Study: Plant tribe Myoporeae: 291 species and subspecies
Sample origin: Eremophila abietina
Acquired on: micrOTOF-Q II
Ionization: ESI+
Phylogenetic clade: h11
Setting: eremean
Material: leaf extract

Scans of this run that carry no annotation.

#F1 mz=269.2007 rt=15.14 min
      m/z    height
 155.1063       100
 141.1261        76
  81.0702        57
  98.9849        56
  95.0850        42
  85.1011        32
 123.1169        26
 121.1013        19
 109.1001        18
  67.0519        18
 113.0964        17
  69.0708        15
  79.0534        14
 223.2082        12

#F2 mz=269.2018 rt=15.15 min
      m/z    height
 155.1049       100
 141.1267        81
  81.0692        73
  98.9830        60
  85.1008        37
  95.0862        36
  67.0533        26
  83.0843        20
 123.1173        18
 113.0958        16
 223.2050        16
 109.0978        15
  93.0700        15
 121.1032        14

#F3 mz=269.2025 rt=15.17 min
      m/z    height
  98.9843       100
 155.1068        59
 141.1250        42
  81.0699        37
  95.0852        20
  67.0545        18
  93.0677        16
 125.0961        14
  85.1016        14
  79.0528        11
  69.0695        10
 113.0967        10
 123.1169         8
 142.1298         7

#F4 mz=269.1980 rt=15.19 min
      m/z    height
  98.9841       100
  81.0703        45
 125.0953        35
  67.0543        34
 155.1082        33
 141.1281        21
  85.1003        18
  95.0868        17
  93.0682        15
 107.0849        13
  83.0844        13
  79.0541        13
  97.1032        11
 109.1004        10

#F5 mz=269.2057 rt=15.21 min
      m/z    height
  98.9832       100
 125.0957        64
  81.0682        45
 155.1077        35
  93.0687        33
 141.1272        28
  95.0858        22
  97.0980        21
  79.0542        18
 107.0847        17
 135.1140        16
  67.0534        16
  83.0837        15
  83.0471        15

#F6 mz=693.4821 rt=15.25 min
      m/z    height
 339.2510       100
 319.2237        39
 355.2403        33
 321.2373        25
 301.2171        21
 657.4493        17
 337.2406        16
 675.4607        15
 320.2270        14
 340.2504        14
 287.2067        12
 303.2313        11
 693.4813        11
 302.2294         8

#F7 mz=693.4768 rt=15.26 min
      m/z    height
 339.2534       100
 319.2259        47
 355.2462        30
 340.2600        28
 321.2387        19
 337.2319        16
 301.2134        14
 675.4746        13
 302.2220        12
 303.2326        11
 320.2313        10
 256.2158        10
 338.2423        10
 289.2104         9

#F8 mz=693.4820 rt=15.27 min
      m/z    height
 339.2533       100
 355.2473        48
 319.2272        48
 321.2391        26
 340.2550        24
 337.2370        22
 301.2171        18
 303.2231        18
 338.2297        12
 320.2273        11
 675.4713        11
 285.2242         9
 301.2863         7
 356.2468         7

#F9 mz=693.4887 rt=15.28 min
      m/z    height
 339.2520       100
 319.2246        40
 355.2505        32
 340.2547        22
 337.2353        18
 301.2146        12
 321.2396        10
 303.2364         9
 320.2706         9
 302.2153         7
 322.2397         6
 320.2318         6
 339.3792         6
 656.4572         6

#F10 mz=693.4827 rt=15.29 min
      m/z    height
 339.2534       100
 355.2465        46
 319.2266        31
 340.2551        29
 337.2379        20
 321.2420        16
 320.2269        15
 301.2157        14
 303.2248        11
 356.2454        11
 341.2583         8
 338.2332         6
 283.2052         6
 302.2161         6

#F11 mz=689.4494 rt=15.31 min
      m/z    height
 319.2254       100
 337.2321        77
 671.4418        57
 317.2117        54
 301.2156        45
 672.4490        24
 339.2484        19
 320.2281        19
 338.2406        18
 355.2444        17
 672.5195        15
 302.2211        14
 318.2072        13
 335.2229        13

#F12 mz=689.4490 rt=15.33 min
      m/z    height
 319.2253       100
 337.2385        58
 671.4476        45
 317.2124        42
 301.2145        28
 355.2507        24
 671.5239        22
 689.4537        19
 672.4578        18
 320.2266        15
 338.2397        13
 335.2141        11
 302.2187        10
 307.2233         8

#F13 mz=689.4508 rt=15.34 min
      m/z    height
 319.2271       100
 337.2342        98
 671.4429        56
 317.2097        37
 301.2157        32
 672.4478        30
 338.2343        24
 339.2498        19
 320.2278        14
 355.2563        13
 299.1957        13
 321.2312        12
 318.2101        10
 673.4771         9

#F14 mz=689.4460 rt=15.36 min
      m/z    height
 337.2383       100
 319.2247        80
 671.4562        72
 317.2092        65
 339.2452        41
 672.4445        39
 301.2163        36
 355.2513        29
 320.2335        26
 673.4640        24
 338.2391        23
 318.2139        19
 299.2008        18
 123.1117        13

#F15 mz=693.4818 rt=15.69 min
      m/z    height
 339.2486       100
 319.2276        63
 337.2346        55
 675.4952        33
 301.2206        26
 320.2318        20
 340.2536        20
 676.4746        17
 321.2389        15
 355.2396        13
 338.2428        13
 658.4742        10
 303.2378        10
 677.4850         8

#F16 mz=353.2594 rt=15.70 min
      m/z    height
  95.0854       100
 123.1153        77
 109.0999        69
 149.1327        60
 121.1010        56
 135.1156        55
 107.0859        55
  81.0680        47
 133.0994        44
 147.1149        39
 161.1323        39
 163.1455        37
 303.2295        34
  93.0688        32

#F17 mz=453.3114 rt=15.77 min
      m/z    height
 303.2298       100
 321.2440        39
  95.0838        25
 304.2329        19
 285.2402        15
 135.1189        14
 123.1172        13
 163.1136        12
 175.1458        12
 161.1332        12
 109.1024        12
 147.1140        11
 121.0962        11
 159.1205        10

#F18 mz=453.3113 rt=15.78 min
      m/z    height
 303.2304       100
 123.1160        40
 321.2463        38
 304.2310        31
 285.2205        23
  95.0850        20
 149.1375        16
 147.1165        15
 159.1147        15
 121.1007        14
 275.2364        14
 109.0999        13
 221.1503        13
 161.1314        12

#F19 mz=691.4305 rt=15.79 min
      m/z    height
 319.2237       100
 321.2404        65
 169.1209        63
 303.2299        53
 339.2543        39
 301.2216        35
 123.1190        34
 317.2148        28
 675.4615        25
 353.1994        21
 285.2227        19
 320.2299        18
 299.2004        17
 322.2498        15

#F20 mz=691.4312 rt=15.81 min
      m/z    height
 319.2239       100
 303.2348        65
 321.2417        56
 169.1230        35
 301.2152        34
 339.2544        31
 317.2108        27
 320.2293        27
 123.1187        27
 285.2179        21
 673.4419        20
 353.1951        19
 302.2099        17
 335.2015        16

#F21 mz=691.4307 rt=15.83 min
      m/z    height
 319.2262       100
 321.2431        64
 303.2322        50
 339.2545        45
 169.1206        44
 301.2155        24
 320.2294        24
 675.4814        23
 285.2171        21
 123.1168        19
 304.2288        15
 337.2463        14
 673.4329        13
 657.4653        12

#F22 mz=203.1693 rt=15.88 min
      m/z    height
 105.0689       100
 147.1154        60
 119.0841        58
 133.1002        48
  91.0547        42
  81.0682        32
  67.0555        20
  79.0548        20
  93.0692        20
 107.0826        19
 109.0990        19
 159.1187        17
  95.0863        14
  69.0686        12

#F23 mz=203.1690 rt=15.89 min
      m/z    height
 105.0694       100
 147.1156        48
  91.0540        39
 119.0860        39
 133.0994        37
  81.0681        35
  93.0690        29
  95.0858        21
  67.0540        17
 109.1028        12
 107.0870        12
 161.1302        12
  79.0539        11
 134.1015         9

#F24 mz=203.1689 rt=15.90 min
      m/z    height
 105.0695       100
 147.1163        48
 119.0848        44
 133.0999        43
  91.0538        37
  95.0858        32
  81.0691        27
 107.0848        24
  93.0693        23
 109.0995        18
  67.0546        16
  69.0686        14
 145.1003        13
  79.0532        13

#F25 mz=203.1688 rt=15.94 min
      m/z    height
 105.0696       100
 119.0849        54
 147.1166        48
  91.0540        44
 133.1007        41
  95.0849        25
  81.0698        22
  93.0698        22
 107.0854        17
 109.1006        17
 121.1014        16
  67.0544        16
  79.0542        14
 161.1328        13

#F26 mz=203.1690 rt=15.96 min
      m/z    height
 105.0694       100
 147.1155        52
 119.0851        49
 133.1010        44
  91.0544        43
  81.0694        23
  95.0857        22
  67.0535        19
  93.0703        16
 107.0844        16
 109.1010        15
 161.1314        14
  79.0537        13
 121.1007        12

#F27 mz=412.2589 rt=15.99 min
      m/z    height
 363.2152       100
 331.1913        91
 151.1108        44
 364.2170        38
 303.1900        33
 123.1158        32
 332.1908        23
 207.0619        21
 107.0853        20
 277.1409        19
 195.0983        18
 313.1760        18
 233.1518        13
 181.0859        13

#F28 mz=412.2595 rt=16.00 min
      m/z    height
 363.2137       100
 331.1883        70
 151.1100        44
 195.0983        33
 332.1896        32
 123.1180        30
 277.1405        24
 364.2188        23
 303.1960        21
 109.0999        21
 313.1770        20
 285.1815        20
 181.0868        17
 163.0755        15

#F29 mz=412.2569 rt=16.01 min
      m/z    height
 363.2174       100
 331.1915        85
 151.1118        44
 123.1153        39
 332.1903        30
 364.2163        25
 107.0852        23
 195.1055        23
 285.1828        19
 313.1806        17
 303.1935        16
 181.0854        16
 109.1018        15
 151.0720        14

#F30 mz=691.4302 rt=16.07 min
      m/z    height
 319.2239       100
 169.1219        58
 321.2399        42
 303.2272        38
 301.2213        34
 123.1151        32
 339.2495        26
 322.2398        21
 320.2259        20
 353.2009        19
 285.2223        18
 317.2205        15
 337.2337        14
 335.1867        14

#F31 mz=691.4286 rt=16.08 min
      m/z    height
 319.2232       100
 303.2282        62
 169.1205        51
 321.2415        40
 301.2155        40
 123.1150        38
 339.2500        33
 353.1904        22
 285.2258        20
 673.4304        19
 335.1857        18
 320.2373        17
 322.2472        16
 151.1079        13

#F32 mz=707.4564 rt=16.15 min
      m/z    height
 339.2503       100
 319.2293        39
 340.2523        26
 321.2358        18
 369.2325        17
 301.2075        15
 303.2310        13
 337.2292        12
 691.4855        11
 690.4464        11
 689.4510        11
 336.2279         9
 689.5120         9
 302.2205         9

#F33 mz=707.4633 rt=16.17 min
      m/z    height
 339.2513       100
 319.2211        33
 321.2379        24
 340.2513        23
 303.2352        16
 322.2406        15
 285.2231        12
 689.4231        12
 369.2209        12
 707.4627        11
 335.1856         9
 320.2325         8
 673.4370         8
 691.4865         8

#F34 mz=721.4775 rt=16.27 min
      m/z    height
 339.2550       100
 703.4791        85
 321.2430        71
 347.2213        68
 319.2269        64
 704.4750        49
 303.2287        41
 685.4478        30
 365.2383        30
 340.2526        26
 348.2310        23
 337.2372        21
 315.1993        20
 333.2091        19

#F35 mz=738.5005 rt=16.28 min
      m/z    height
 721.4787       100
 703.4838        50
 722.4831        50
 339.2566        25
 704.4775        14
 347.2128        14
 365.2329        13
 723.5004        13
 319.2227        11
 685.4710        11
 348.2260        10
 337.2369         9
 333.2086         9
 702.4583         8

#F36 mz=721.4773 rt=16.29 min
      m/z    height
 721.4865       100
 703.4727        74
 339.2536        59
 347.2224        45
 704.4767        40
 321.2435        32
 319.2261        28
 303.2296        27
 685.4576        25
 365.2340        23
 340.2540        21
 333.2055        15
 348.2225        15
 315.1982        13

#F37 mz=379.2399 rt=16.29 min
      m/z    height
 315.1949       100
 316.1989        39
 297.1877        36
 287.1965        32
 269.1870        25
 347.2201        25
 165.0890        22
 185.1266        15
 107.0834        14
 163.0738        14
 121.0987        14
  95.0857        14
 187.1112        13
 135.1139        12

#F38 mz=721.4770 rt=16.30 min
      m/z    height
 703.4741       100
 339.2548        78
 321.2410        62
 347.2191        52
 365.2317        41
 303.2320        38
 704.4799        31
 319.2261        31
 685.4571        23
 337.2353        18
 705.4868        17
 304.2316        17
 340.2558        17
 335.2236        16

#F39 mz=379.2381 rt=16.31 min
      m/z    height
 315.1943       100
 287.2019        28
 297.1820        27
 347.2224        26
 316.1982        22
 269.1924        14
  95.0855        14
 147.1142        12
 123.1158        11
 173.1304        11
 165.0881        11
 205.1236        10
 189.1319        10
 163.0751        10

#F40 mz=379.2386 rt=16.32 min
      m/z    height
 315.1946       100
 297.1857        33
 287.2020        26
 347.2190        21
 316.1996        20
 269.1880        18
 151.0754        13
 123.1171        12
 241.1955        11
  95.0852        10
 107.0841         9
 298.1870         9
 133.0989         8
 173.1324         8

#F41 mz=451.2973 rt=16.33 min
      m/z    height
 303.2301       100
 321.2434        45
 339.2459        37
 123.1169        27
 285.2175        27
 109.0987        16
 304.2299        14
 187.1502        13
 267.2208        11
 107.0843        11
 121.1032        11
 275.2345        10
 163.1493         9
 175.1425         9

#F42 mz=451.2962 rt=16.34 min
      m/z    height
 303.2314       100
 321.2421        45
 123.1175        27
 304.2367        22
 322.2386        21
 109.0994        20
 149.1338        19
 285.2216        19
 339.2550        17
  95.0847        16
 275.2360        13
 107.0834        12
 257.2280        12
  81.0690        12

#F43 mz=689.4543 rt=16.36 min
      m/z    height
 339.2501       100
 321.2416        27
 340.2544        19
 303.2294        17
 322.2448         6
 333.2037         6
 319.2373         5
 341.2549         5
 301.2080         4
 304.2325         3
 335.2188         3
 285.2254         3
 333.2503         3
 123.1160         3

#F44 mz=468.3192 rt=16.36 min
      m/z    height
 303.2337       100
 339.2568        81
 321.2430        52
 285.2258        32
 304.2280        23
 123.1138        20
 340.2537        17
 322.2495        15
 109.1013        12
 267.2199        10
 291.2339         9
 233.1580         8
 286.2169         8
 107.0867         7

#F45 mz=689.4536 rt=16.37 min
      m/z    height
 339.2527       100
 321.2427        32
 340.2554        22
 303.2310        20
 322.2475         7
 333.2054         6
 319.2316         5
 285.2222         4
 303.2859         3
 317.2090         3
 304.2428         3
 337.2352         2
 247.1655         2
 334.2042         2

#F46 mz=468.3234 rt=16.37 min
      m/z    height
 303.2315       100
 339.2500        78
 321.2401        65
 322.2425        26
 123.1154        23
  95.0899        23
 285.2260        19
 304.2368        17
 340.2583        17
 149.1304         9
 175.1490         9
 275.2408         8
 121.1019         8
 233.1491         7

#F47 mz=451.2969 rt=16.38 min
      m/z    height
 303.2315       100
 321.2431        41
 123.1162        31
 339.2508        27
 304.2339        23
 285.2208        22
 109.1008        16
  95.0848        16
 267.2114        11
 175.1475        10
 149.1329        10
 135.1185         9
 322.2421         9
 340.2526         8

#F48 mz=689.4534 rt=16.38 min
      m/z    height
 339.2523       100
 340.2561        22
 321.2382        19
 303.2299        15
 322.2463         8
 319.2268         6
 333.2058         5
 285.2226         4
 121.0973         4
 304.2333         4
 341.2544         3
 317.2110         3
 207.1306         3
 319.2915         2

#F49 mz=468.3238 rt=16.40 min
      m/z    height
 303.2313       100
 321.2380        70
 339.2555        63
 304.2330        25
 285.2249        24
 123.1162        21
 340.2530        18
 322.2438        15
 147.1143        14
 233.1574        10
 221.1509        10
 113.0577         9
 267.2088         8
 109.1020         8

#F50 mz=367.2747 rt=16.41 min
      m/z    height
 109.1010       100
  95.0835        98
 135.1165        84
 107.0851        81
 123.1174        65
 133.1007        62
 121.0998        60
 149.1326        60
  81.0697        44
 175.1512        38
  91.0524        37
  69.0687        35
  83.0855        35
 137.1341        34

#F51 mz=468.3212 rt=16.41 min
      m/z    height
 303.2318       100
 339.2538        63
 321.2380        50
 304.2372        28
 285.2171        25
 340.2516        23
 123.1161        15
  95.0853        11
 322.2493        10
 221.1533        10
 321.3246         9
 175.1442         9
 135.1126         7
 201.1743         7

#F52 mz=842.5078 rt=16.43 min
      m/z    height
 363.2160       100
 395.2409        17
 364.2161        16
 842.5197        13
 347.2172        12
 379.2576        11
 474.2661        10
 363.3291         9
 413.2493         8
 329.2225         7
 395.2977         6
 171.1094         6
 559.8813         6
 299.2633         5

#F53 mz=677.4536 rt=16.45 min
      m/z    height
 339.2519       100
 321.2415        35
 303.2289        33
 319.2254        32
 322.2434        14
 340.2556        13
 285.1870        12
 320.2385        11
 340.2072        10
 340.3416         9
 123.1150         9
 659.4598         8
 641.4418         8
 623.4711         7

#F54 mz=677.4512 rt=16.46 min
      m/z    height
 339.2509       100
 319.2260        42
 321.2410        36
 340.2517        32
 303.2307        27
 322.2379        11
 659.4471        10
 285.2176         9
 320.2249         8
 322.2795         8
 641.4413         7
 641.4988         7
 123.1151         7
 322.2018         7

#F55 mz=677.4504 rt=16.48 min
      m/z    height
 339.2499       100
 319.2260        44
 321.2391        28
 303.2322        23
 340.2540        22
 320.2332        11
 301.2114        10
 322.2393         9
 659.4506         8
 677.4587         7
 304.2362         5
 169.1150         5
 213.1119         4
 127.1109         4

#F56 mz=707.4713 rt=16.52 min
      m/z    height
 339.2522       100
 319.2211        29
 321.2494        26
 689.4973        25
 303.2307        18
 340.2627        16
 707.4719        13
 671.4590        13
 690.4911        12
 369.2283        11
 321.2981        11
 657.4720        10
 322.2431         9
 351.2133         9

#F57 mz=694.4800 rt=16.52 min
      m/z    height
 339.2515       100
 319.2265        32
 677.4629        23
 340.2622        21
 321.2397        14
 659.4443        13
 678.4713        13
 303.2262        13
  95.0860         7
 341.2632         6
 660.4861         6
 199.1439         5
 320.2318         5
 660.5559         5

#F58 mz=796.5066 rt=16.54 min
      m/z    height
 347.2218       100
 761.4805        83
 365.2317        36
 379.2478        36
 796.5107        35
 743.4642        34
 762.4789        33
 348.2260        31
 397.2586        30
 363.2176        26
 744.4639        26
 380.2490        18
 383.2367        10
 329.2088        10

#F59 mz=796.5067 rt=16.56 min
      m/z    height
 347.2243       100
 761.4738        73
 762.4872        54
 379.2480        43
 796.5142        37
 397.2538        36
 365.2300        33
 743.4631        32
 348.2210        21
 744.4702        19
 363.2206        17
 349.1963        13
 380.2495        12
 398.2588        12

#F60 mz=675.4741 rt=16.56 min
      m/z    height
 339.2488       100
 319.2281        40
 321.2404        40
 639.4630        33
 301.2068        27
 303.2341        22
 340.2600        15
 657.4639        14
 640.4689        11
 320.2301        10
 285.2101         9
  95.0836         8
 291.1934         8
 335.2205         7

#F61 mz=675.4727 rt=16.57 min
      m/z    height
 339.2509       100
 321.2418        42
 303.2307        31
 639.4562        27
 319.2249        27
 340.2561        17
 640.4788        15
 657.4661        15
 639.5268        12
 301.2262        11
 320.2259        11
 322.2456        10
 659.4480        10
 255.2028         9

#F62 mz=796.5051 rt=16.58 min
      m/z    height
 347.2214       100
 761.4791        83
 379.2457        56
 743.4681        46
 762.4717        37
 397.2549        36
 762.5556        21
 348.2207        19
 744.4676        18
 329.2026        14
 365.2348        13
 380.2465        13
 383.2370        13
 363.2189        13

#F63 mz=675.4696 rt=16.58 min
      m/z    height
 339.2522       100
 321.2424        39
 303.2274        39
 639.4631        36
 301.2151        32
 319.2257        26
 640.4697        21
 340.2512        18
 657.4688        17
 658.4672        15
 285.2215        11
 322.2334        11
  95.0840         9
 641.4668         8

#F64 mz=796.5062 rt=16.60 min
      m/z    height
 347.2215       100
 761.4858        64
 762.5396        39
 762.4716        38
 397.2550        35
 365.2337        32
 379.2484        32
 348.2202        31
 743.4641        26
 744.4643        18
 363.2090        14
 333.2426        11
 380.2564        10
 383.2524         9

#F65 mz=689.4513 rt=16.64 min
      m/z    height
 289.2136       100
 339.2524        85
 321.2426        43
 671.4471        27
 303.2282        27
 271.2041        27
 627.4702        26
 333.2086        24
 290.2180        24
 317.2194        19
 672.4479        18
 315.1879        16
 340.2478        15
 135.1124        13

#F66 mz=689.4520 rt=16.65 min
      m/z    height
 339.2530       100
 289.2131        90
 671.4453        43
 333.1993        39
 321.2408        34
 315.1904        31
 290.2201        31
 303.2333        31
 317.2044        27
 672.4600        23
 271.2074        22
 340.2503        20
 627.4534        20
 319.2203        18

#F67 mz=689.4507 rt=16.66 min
      m/z    height
 339.2520       100
 289.2164        92
 321.2433        50
 271.2026        39
 303.2305        36
 671.4598        35
 340.2502        33
 333.2136        33
 315.1942        28
 627.4629        23
 290.2212        23
 317.2108        20
 319.2258        17
 672.4672        17

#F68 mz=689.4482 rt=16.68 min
      m/z    height
 339.2507       100
 289.2179        73
 321.2406        41
 333.2031        37
 671.4467        30
 315.1953        25
 340.2622        15
 672.4857        14
 303.2331        14
 271.2058        12
 319.2241        11
 290.2110        10
 317.2128         9
 627.4615         9

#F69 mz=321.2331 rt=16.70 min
      m/z    height
  81.0695       100
 107.0852        93
  95.0857        84
  93.0696        69
 109.0995        68
 201.1635        63
 121.1008        50
 135.1154        50
 161.1324        47
 145.1004        45
 123.1164        43
 147.1168        43
  83.0488        43
 133.1009        42

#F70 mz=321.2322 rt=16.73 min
      m/z    height
  81.0690       100
  95.0850        87
 107.0855        78
  93.0698        72
 109.1005        70
 121.1008        64
 201.1629        61
 135.1161        51
 105.0697        48
 145.0995        47
 119.0849        45
 161.1326        44
 133.1006        37
  83.0481        35

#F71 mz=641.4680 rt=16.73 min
      m/z    height
 303.2308       100
 321.2414        32
 285.2202        27
 304.2355        22
 286.2202         8
 322.2443         8
 267.2076         7
 201.1642         7
 135.1138         4
 179.1408         3
 257.2234         3
 203.1790         3

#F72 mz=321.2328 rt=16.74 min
      m/z    height
  81.0696       100
  95.0852        88
  93.0698        78
 107.0854        77
 109.1007        69
 201.1616        65
 121.1007        56
 135.1161        55
 161.1322        51
 105.0697        51
 119.0843        47
 123.1159        45
 145.1005        44
 133.1005        42

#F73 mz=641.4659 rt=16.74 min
      m/z    height
 303.2303       100
 321.2411        35
 285.2208        23
 304.2342        19
 201.1625         9
 267.2099         7
 322.2431         7
 286.2250         6
 179.1416         3
 203.1747         3
 257.2278         2
 268.2111         2
 137.1337         2
 161.1310         2

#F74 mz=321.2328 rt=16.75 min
      m/z    height
  81.0695       100
  95.0850        82
  93.0697        69
 107.0849        68
 109.1007        56
 201.1627        55
 135.1161        52
 121.1004        52
 105.0691        49
 161.1309        45
 145.1001        44
 119.0849        41
 133.1007        37
 123.1156        37

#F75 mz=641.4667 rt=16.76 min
      m/z    height
 303.2312       100
 321.2408        36
 285.2193        26
 304.2344        19
 201.1636         8
 267.2095         8
 322.2449         7
 286.2245         5
 257.2233         3
 179.1416         3
 203.1776         2
 219.1721         2
 163.1108         2

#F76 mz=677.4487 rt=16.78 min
      m/z    height
 339.2527       100
 319.2276        35
 321.2422        31
 340.2521        29
 303.2285        23
 320.2332        10
 322.2432         9
 301.2175         8
 285.2014         8
 123.1156         8
 641.4365         7
 659.4556         7
 304.2368         4
 257.2206         4

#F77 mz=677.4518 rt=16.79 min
      m/z    height
 339.2509       100
 319.2257        40
 303.2308        31
 321.2402        30
 340.2525        23
 320.2292         9
 322.2388         8
 677.4595         7
 659.4489         7
 301.2156         6
 285.2120         6
 123.1150         6
 169.1216         5
 641.4648         4

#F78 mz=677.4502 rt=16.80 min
      m/z    height
 339.2511       100
 319.2269        38
 321.2396        29
 303.2284        23
 340.2550        21
 320.2299        10
 322.2426         8
 301.2112         7
 285.2139         7
 659.4517         7
 123.1142         5
 677.4601         5
 127.1090         5
 641.4362         5

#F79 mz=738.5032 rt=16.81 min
      m/z    height
 703.4784       100
 704.4734        42
 721.4849        40
 337.2342        27
 722.4789        27
 349.2386        22
 355.2483        20
 319.2283        15
 705.4926        14
 331.2302        11
 367.2466        10
 356.2508        10
 685.4781         7
 338.2483         7

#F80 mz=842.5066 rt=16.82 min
      m/z    height
 363.2162       100
 364.2131        22
 395.2364        17
 379.2430        11
 345.2128         8
 331.1911         8
 365.2171         7
 381.2272         5
 413.2555         5
 348.2278         5
 477.3860         4
 329.2319         4
 380.2368         4
 325.2368         4

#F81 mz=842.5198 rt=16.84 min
      m/z    height
 363.2148       100
 364.2174        28
 842.5178        19
 395.2388        17
 347.2255        13
 313.1757        11
 331.1875        11
 413.2519         9
 345.2116         9
 379.2408         8
 348.2170         7
 195.1062         7
 365.2762         6
 347.1826         6

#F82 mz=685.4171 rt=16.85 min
      m/z    height
 317.2100       100
 333.2043        81
 667.4223        69
 668.4240        46
 315.1967        41
 334.2067        32
 299.1969        32
 318.2115        24
 335.2255        24
 287.1979        19
 319.2178        15
 316.1896        15
 669.4287        15
 297.1789        14

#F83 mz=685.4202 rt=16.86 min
      m/z    height
 333.2008       100
 667.4210        80
 317.2086        78
 315.1943        60
 668.4096        28
 318.2076        25
 335.2207        22
 287.1951        20
 299.1999        20
 316.2063        17
 289.2112        16
 649.4240        15
 301.2072        12
 288.2015        11

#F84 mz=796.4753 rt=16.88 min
      m/z    height
 363.2146       100
 347.2177        40
 364.2172        36
 395.2396        33
 743.4650        20
 396.2460        13
 379.2380        12
 761.4594        11
 345.1996         9
 348.2157         8
 365.2172         7
 367.2034         7
 745.4645         6
 744.4396         6

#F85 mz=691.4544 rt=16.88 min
      m/z    height
 339.2535       100
 353.2309        36
 321.2371        34
 303.2487        19
 317.2104        18
 319.2205        16
 340.2600        15
 335.2171        11
 337.2114         9
 304.2309         9
 658.4694         8
 655.4926         8
 354.2363         8
 322.2621         7

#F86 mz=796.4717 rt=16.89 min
      m/z    height
 363.2175       100
 395.2420        40
 364.2239        19
 347.2221        15
 379.2461        11
 396.2329        10
 397.3224         5
 365.2237         4
 743.4880         4
 333.1941         4
 744.4459         4
 331.1843         4
 109.0988         3
 381.2558         3

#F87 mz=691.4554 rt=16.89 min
      m/z    height
 339.2512       100
 321.2394        33
 353.2353        21
 317.2160        19
 319.2173        17
 333.2087        15
 303.2249        13
 355.2458        13
 340.2622        12
 335.2266        11
 337.2267        10
 318.2002         9
 354.2315         9
 299.2012         8

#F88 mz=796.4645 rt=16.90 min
      m/z    height
 363.2163       100
 395.2404        34
 364.2208        20
 347.2237         9
 396.2459         8
 397.2650         5
 385.2198         5
 365.2317         5
 743.4763         5
 345.2061         4
 313.1740         4
 325.1890         4
 348.2182         4
 379.2448         4

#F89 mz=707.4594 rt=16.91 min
      m/z    height
 339.2527       100
 319.2234        34
 321.2392        31
 707.4692        27
 340.2549        23
 689.4664        17
 690.4606        16
 303.2340        15
 369.2181        13
 369.2741        13
 333.2055        13
 322.2408        12
 353.2379        11
 305.2382        11

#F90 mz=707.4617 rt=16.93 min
      m/z    height
 339.2527       100
 319.2299        56
 321.2379        40
 707.4533        35
 340.2544        25
 689.4697        25
 303.2313        25
 369.2246        21
 285.2184        13
 690.4611        13
 387.2321        12
 109.1048        11
 671.4691        11
 351.2055        11

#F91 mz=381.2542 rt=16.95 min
      m/z    height
 175.1473       100
 299.2022        70
 147.1169        59
 133.1004        57
 253.1940        55
 197.1321        49
 211.1470        48
 271.2068        45
 289.2129        38
 119.0852        37
 121.1007        37
  93.0699        33
 161.1307        32
 109.1021        32
